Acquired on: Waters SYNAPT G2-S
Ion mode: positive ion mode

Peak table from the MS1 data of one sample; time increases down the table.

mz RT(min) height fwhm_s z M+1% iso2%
774.614 11.94 5.0e2 7 - - -
379.284 11.96 4.1e3 4 - - -
401.266 11.96 3.7e3 5 - - -
561.298 11.96 2.3e3 6 - - -
584.473 11.96 1.4e3 11 1 33 -
170.097 11.96 5.6e2 40 - - -
517.271 11.98 2.4e3 6 1 49 -
786.614 11.98 1.9e3 19 - - -
533.245 11.98 1.8e3 6 - - -
474.250 11.98 1.2e3 4 - - -
178.118 11.98 9.4e2 19 - - -
335.126 11.98 7.5e2 8 - - -
347.196 11.99 5.4e3 4 - - -
285.221 11.99 4.4e3 3 - - -
251.047 11.99 3.8e3 4 - - -
489.218 11.99 1.4e3 4 - - -
433.293 11.99 1.1e3 14 - - -
810.614 11.99 9.5e2 10 - - -
605.405 11.99 8.6e2 7 - - -
782.582 11.99 8.6e2 12 - - -
188.094 11.99 5.7e2 13 - - -
429.260 12.01 4.3e3 5 - - -
811.668 12.01 1.8e3 45 - - -
445.236 12.01 1.7e3 5 - - -
735.572 12.01 1.7e3 4 - - -
807.602 12.01 1.4e3 8 - - -
423.282 12.01 1.2e3 12 - - -
309.127 12.01 5.6e2 11 - - -
808.633 12.03 7.0e2 6 - - -
449.232 12.03 5.7e2 14 - - -
835.661 12.03 5.3e2 8 - - -
351.251 12.04 1.5e3 4 - - -
299.258 12.06 2.1e3 5 - - -
374.304 12.06 1.0e3 6 - - -
540.448 12.06 1.0e3 17 - - -
465.293 12.06 9.3e2 5 - - -
736.551 12.06 6.9e2 7 - - -
384.826 12.06 6.2e2 19 - - -
405.299 12.08 2.9e3 4 - - -
385.179 12.08 1.7e3 15 - - -
